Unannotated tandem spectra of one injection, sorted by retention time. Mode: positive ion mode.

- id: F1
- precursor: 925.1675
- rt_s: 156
# mass	int
112.0484	67
136.0817	83
137.0644	74
174.0364	77
216.0893	74
254.0669	76
274.0978	83
290.0479	67
305.0531	76
326.0195	80
330.1384	69
511.7058	77
592.8987	66
603.1262	72
637.1453	66
827.9639	103
922.0114	1000
923.0138	304

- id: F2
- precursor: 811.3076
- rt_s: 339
# mass	int
217.1722	86
267.1174	60
343.3696	63
388.1826	73
409.1631	111
423.4206	61
425.1382	1000
426.1399	200
427.2209	86
427.7099	59
445.8302	60
507.5298	60
543.0331	77
569.7956	64
630.1572	64
668.0966	68
689.3597	67
751.1381	83

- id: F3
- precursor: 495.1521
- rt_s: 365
# mass	int
84.0766	143
113.0208	143
202.9812	169
209.0441	139
235.0583	115
255.0548	139
255.2347	136
258.9159	162
259.0759	150
263.1327	148
367.0470	146
437.1936	1000
438.1897	239
439.2083	129
443.2729	129
447.7413	117
475.3689	122
478.3336	124

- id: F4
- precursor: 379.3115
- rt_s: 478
# mass	int
82.9808	172
131.0836	110
133.1003	108
157.8627	158
161.1288	140
171.1096	124
182.0811	238
183.0863	211
195.0851	108
202.8654	140
203.1713	135
205.1254	110
232.0724	119
254.1343	140
272.1704	121
338.3162	130
360.2849	128
379.3134	1000

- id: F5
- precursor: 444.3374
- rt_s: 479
# mass	int
94.0629	190
128.9500	224
145.0464	228
165.0612	207
167.0387	262
177.1611	245
184.0721	515
191.1757	186
285.2413	198
286.2427	219
297.1299	245
335.2410	203
349.2290	224
407.3136	274
412.0976	219
425.3289	283
428.2816	291
444.3336	1000

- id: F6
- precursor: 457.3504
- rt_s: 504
# mass	int
144.0788	70
168.0525	82
180.9827	94
189.0707	64
196.0688	62
196.1105	61
227.1746	65
228.1013	82
239.1511	78
261.1217	77
261.1666	80
326.3090	62
331.2168	99
366.2673	68
383.3609	69
388.8135	70
418.9496	84
457.3524	1000

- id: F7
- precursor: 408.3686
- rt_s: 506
# mass	int
77.0322	142
89.0587	140
110.0546	110
125.0013	117
133.0870	127
151.0984	112
157.0995	133
173.1231	137
184.0701	1000
195.1237	113
199.9345	102
201.1619	112
231.0955	113
259.0253	88
264.2674	229
265.2723	148
315.2927	106
329.2628	92

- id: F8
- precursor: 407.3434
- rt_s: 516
# mass	int
107.0822	59
109.0973	67
110.0712	73
115.0760	55
121.0587	74
121.1025	59
124.0383	62
184.0720	653
185.0768	55
187.9408	68
207.1633	61
264.1596	71
264.2669	144
265.2742	55
334.1646	62
371.2582	76
405.3423	84
407.3435	1000

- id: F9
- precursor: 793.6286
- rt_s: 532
# mass	int
152.0673	126
178.1231	127
184.0723	439
185.0739	181
206.1515	164
220.1658	180
221.1754	707
222.1772	245
236.1625	578
249.1704	176
250.1779	1000
251.1789	124
266.1728	428
362.3051	271
363.3087	125
406.2925	154
408.3074	425
606.5521	134

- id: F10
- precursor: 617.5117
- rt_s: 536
# mass	int
104.0067	80
106.0459	83
190.0204	91
295.1186	110
301.2173	170
307.2545	74
312.1520	113
313.2839	101
335.2520	80
337.2605	95
363.2568	91
425.2389	70
497.3622	70
504.2484	70
523.5704	74
580.5508	71
615.5768	155
617.5125	1000

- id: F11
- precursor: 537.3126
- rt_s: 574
# mass	int
79.0482	145
95.0818	154
109.0994	136
150.1348	136
244.0952	129
282.2749	431
293.2879	125
333.3587	136
348.1418	125
397.3739	147
406.3397	134
421.3825	152
424.3542	138
463.2139	154
476.4412	152
497.3005	129
504.5166	127
537.3060	1000

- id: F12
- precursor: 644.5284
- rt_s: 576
# mass	int
73.9645	327
133.0816	321
150.1152	403
189.1281	291
207.1334	337
223.0940	332
234.1509	592
235.1522	301
256.1315	301
262.1506	429
279.1340	357
280.1493	439
474.2825	398
534.2922	398
549.5004	342
584.3976	306
617.5367	296
644.5238	1000

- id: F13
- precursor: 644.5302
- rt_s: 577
# mass	int
207.1344	140
214.0956	142
235.1430	144
256.1318	169
262.1401	232
280.1583	332
285.1809	153
298.1896	142
299.1721	140
313.2907	149
322.1700	144
397.7778	140
435.2330	160
523.4747	160
534.3164	379
574.5171	169
642.4369	165
644.5313	1000

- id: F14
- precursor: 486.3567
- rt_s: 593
# mass	int
83.9307	119
93.0670	145
102.8766	104
154.1017	106
173.0919	132
176.1125	127
195.1155	123
216.2654	99
232.0819	127
262.1058	143
263.1078	127
300.9253	147
304.2760	114
374.2314	432
375.2336	99
421.2400	114
453.3333	112
486.3597	1000

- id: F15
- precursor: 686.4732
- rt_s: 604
# mass	int
95.0801	177
101.0635	156
106.8476	168
120.9629	261
121.0969	188
164.0103	338
166.8508	168
175.1292	152
233.1907	143
239.8151	159
292.8820	141
523.4738	494
545.4473	211
546.4536	186
549.4903	1000
550.4819	247
578.4869	175
643.4377	213

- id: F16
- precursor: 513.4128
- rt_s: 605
# mass	int
119.0851	105
124.1357	77
136.0636	88
155.1049	73
162.9913	71
176.0673	88
257.1855	70
267.3351	117
275.1627	64
318.7928	74
360.2885	65
367.9619	65
381.7899	80
391.3770	80
394.1465	96
498.6704	97
511.3477	77
513.4117	1000

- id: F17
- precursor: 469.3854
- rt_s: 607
# mass	int
95.0895	100
133.1004	79
153.0595	92
157.1119	74
171.8568	81
184.0722	130
199.1202	102
217.1900	102
269.2452	67
303.1325	56
312.2961	79
367.4211	56
401.2387	90
426.3219	54
450.4679	77
466.4059	62
467.3643	79
469.3848	1000

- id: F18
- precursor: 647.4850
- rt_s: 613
# mass	int
115.0800	113
173.0652	148
177.1053	191
197.0746	140
238.1037	111
335.2551	119
359.1458	128
381.2577	138
391.2981	123
481.4211	132
505.3909	119
509.4672	115
533.4449	123
549.4914	117
560.3445	138
644.5333	249
645.4713	158
647.4832	1000

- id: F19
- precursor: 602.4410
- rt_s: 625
# mass	int
87.0403	284
93.0763	305
107.0410	322
130.0494	356
137.0940	271
197.0820	581
207.0627	678
225.0754	1000
243.0896	428
282.1408	437
304.0984	288
433.2456	360
434.2588	356
490.3206	331
491.3376	394
493.2898	504
545.3809	602
602.4418	902

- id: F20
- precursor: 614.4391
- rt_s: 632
# mass	int
85.0982	83
127.0516	76
133.0932	71
174.1180	82
181.0475	68
181.0876	82
239.0900	70
278.1347	78
313.2691	160
316.1082	68
327.3337	93
390.1903	70
502.3149	261
503.3051	147
559.3848	90
566.5821	103
612.4630	75
614.4388	1000

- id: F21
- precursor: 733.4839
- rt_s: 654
# mass	int
75.0161	114
97.0963	162
124.9985	116
173.0101	114
184.0702	175
189.0893	160
273.2004	125
278.1478	160
280.0872	123
283.2633	114
354.1676	123
489.4994	175
575.4929	135
589.5209	218
590.5237	231
673.4592	183
730.5186	229
733.4824	1000

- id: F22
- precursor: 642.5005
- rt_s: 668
# mass	int
133.0067	130
145.0588	158
161.1419	154
163.0741	304
181.0489	504
181.0894	212
182.0460	245
191.0697	154
193.0471	216
207.0701	134
209.0826	352
213.0767	344
231.0930	134
235.0581	500
253.0734	1000
269.1168	142
309.1393	193
311.1386	125

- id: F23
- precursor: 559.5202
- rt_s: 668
# mass	int
80.9437	80
169.0336	101
203.0955	84
204.1422	74
277.0960	131
280.8345	82
285.2455	126
369.3563	91
388.2465	84
433.1716	74
460.4040	86
515.3286	82
515.9989	78
524.8735	101
529.3688	74
557.4474	120
557.4943	97
559.5213	1000

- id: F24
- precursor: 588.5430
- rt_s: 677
# mass	int
117.0895	279
172.1387	219
228.9794	307
277.1786	205
335.9300	200
336.2653	209
370.1282	191
417.2474	195
426.4006	214
473.3705	209
489.3628	191
501.4055	186
520.9639	233
530.9521	186
532.4189	228
585.2889	214
585.5264	246
588.5417	1000

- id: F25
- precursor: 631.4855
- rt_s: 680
# mass	int
115.0996	93
119.0941	94
133.0807	114
135.0410	114
168.0838	105
182.0848	119
228.7478	121
233.1887	94
250.2584	135
277.2282	100
279.2375	139
318.2119	94
367.3529	103
373.2350	105
518.4171	98
545.3251	101
629.4706	1000
631.4913	187

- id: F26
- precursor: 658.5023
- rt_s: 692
# mass	int
179.0716	228
197.0775	203
207.0608	300
225.0748	1000
226.0751	390
269.0897	241
301.9081	207
337.2007	238
355.2202	210
375.2270	214
549.3334	469
549.3807	297
593.1908	238
601.4245	283
655.4843	283
656.4747	497
656.8353	217
658.5087	386

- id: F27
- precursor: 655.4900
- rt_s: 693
# mass	int
73.9268	153
81.0669	138
147.0402	145
158.9610	132
162.9938	130
176.0620	130
216.9179	281
225.0749	1000
233.0271	136
241.2181	136
251.1326	123
264.1284	174
282.2777	149
355.2086	138
404.9377	155
544.3647	125
549.3229	194
655.4888	238

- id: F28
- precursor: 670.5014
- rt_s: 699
# mass	int
95.0873	98
180.1419	102
239.0862	133
264.8672	102
276.1261	132
285.2846	132
303.1318	105
341.3170	102
446.2521	197
447.2326	105
468.9891	111
513.8180	100
518.0668	118
546.5493	100
558.3724	199
603.5002	139
629.3530	148
670.5000	1000

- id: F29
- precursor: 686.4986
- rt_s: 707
# mass	int
95.0814	143
98.0743	126
101.0682	1000
120.9622	187
162.0508	134
164.0051	197
165.0148	138
239.2326	126
311.2562	109
313.2772	120
359.0324	184
531.3915	149
540.6166	115
545.4526	117
549.4863	658
586.5130	117
587.4404	126
684.4297	122

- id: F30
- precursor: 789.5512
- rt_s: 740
# mass	int
99.0912	139
120.9631	137
176.1390	153
184.0723	223
194.9963	141
260.8717	135
277.0330	200
280.0869	165
297.1024	258
298.0976	153
390.0853	179
666.4755	244
721.5709	209
745.4684	139
747.5142	218
786.5949	311
787.5925	183
789.5488	1000

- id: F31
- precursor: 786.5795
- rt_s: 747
# mass	int
98.9186	178
124.0830	277
164.0112	163
177.1130	176
184.0726	532
207.0950	178
235.0962	193
279.0850	524
280.0881	405
297.0967	1000
353.1570	211
461.4981	168
476.2919	163
524.3878	198
599.4417	160
722.4561	219
726.5667	234
786.5808	379

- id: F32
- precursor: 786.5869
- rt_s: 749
# mass	int
123.0928	285
124.0828	277
184.0715	1000
186.0790	332
195.0628	285
226.9552	328
235.0942	421
236.1012	272
279.0870	740
297.0945	681
298.0975	417
339.1547	332
353.1597	617
613.4692	387
630.6675	260
649.5105	319
730.5228	264
783.7025	289

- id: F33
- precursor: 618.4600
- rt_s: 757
# mass	int
136.0987	160
150.0278	147
166.8027	107
225.0706	105
245.1805	114
290.9981	94
315.9676	107
356.0683	98
360.0592	91
423.2865	149
441.1760	96
542.4877	98
560.3039	147
560.5052	1000
561.5075	537
562.5059	283
573.3610	94
616.5781	223

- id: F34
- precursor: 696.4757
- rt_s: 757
# mass	int
109.0580	65
128.1142	70
181.0508	64
209.0764	67
221.2222	58
230.9870	72
295.3103	56
309.1463	72
441.3430	58
556.3069	87
560.5014	1000
561.5082	517
561.5861	58
562.5140	59
623.4300	57
639.4869	72
640.4926	143
694.6139	92

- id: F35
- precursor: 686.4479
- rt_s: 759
# mass	int
164.0030	95
169.0461	95
183.9022	102
216.9175	78
242.2847	97
268.9857	76
280.2610	85
282.2713	86
361.0135	83
549.4867	109
550.7967	109
560.5007	1000
561.5088	332
562.5018	95
574.3601	93
575.5013	80
642.4117	97
684.6083	85

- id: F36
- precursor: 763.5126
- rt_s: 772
# mass	int
90.9745	152
100.0785	139
101.0660	1000
102.0750	148
170.1248	137
184.0713	445
185.0722	222
198.9697	152
226.9506	232
233.1446	135
327.2298	135
333.6544	143
357.1584	146
415.0386	150
421.1231	129
575.5213	139
760.4799	506
761.4816	181

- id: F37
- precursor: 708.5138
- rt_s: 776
# mass	int
111.1190	187
164.0036	187
495.2687	834
496.2731	258
551.3350	565
552.3336	234
553.3347	175
564.5034	359
571.4673	177
591.5148	203
593.3873	203
607.3939	889
608.3959	302
609.4070	187
640.4998	208
640.5917	182
663.4587	1000
669.4434	192

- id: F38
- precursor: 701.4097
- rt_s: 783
# mass	int
62.0712	100
133.0807	119
137.0859	115
151.1497	99
162.0513	117
176.0649	104
184.0717	1000
185.0795	110
205.1085	114
235.0620	127
244.1728	124
304.1509	119
357.0588	132
516.1061	100
559.4581	215
563.5020	833
564.5026	172
701.4016	219

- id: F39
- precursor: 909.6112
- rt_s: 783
# mass	int
124.0852	273
161.8666	111
243.2883	85
244.1396	188
245.1827	82
246.0681	96
246.1679	83
247.1663	1000
248.1648	144
249.1306	150
249.1571	218
250.2140	91
284.0275	85
338.0350	102
592.5383	96
617.5173	96
739.5020	138
780.5421	95

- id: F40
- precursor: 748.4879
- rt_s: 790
# mass	int
113.0250	196
140.9600	146
164.0059	137
168.9864	148
184.0702	607
195.0003	349
197.0189	167
198.2429	137
247.2381	160
413.2076	139
429.2279	144
463.2188	224
551.5847	139
604.5316	178
609.5218	212
617.5234	144
704.5037	155
748.4797	1000

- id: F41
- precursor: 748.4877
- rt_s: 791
# mass	int
87.0869	117
95.0819	103
123.1171	114
146.9780	124
167.9793	163
184.0719	295
197.0028	115
226.9503	168
265.2533	105
289.1599	110
419.2191	103
427.2260	158
604.5406	112
605.5520	273
607.5481	105
689.3927	119
746.4769	137
748.4889	1000

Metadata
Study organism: Homo sapiens
Acquired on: maXis
Preparation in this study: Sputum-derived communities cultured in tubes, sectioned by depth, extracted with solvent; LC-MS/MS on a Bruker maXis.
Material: sputum culture section
Treatment: untreated
Project: 3D WinCF Tubes
Keywords: cystic fibrosis
Accession: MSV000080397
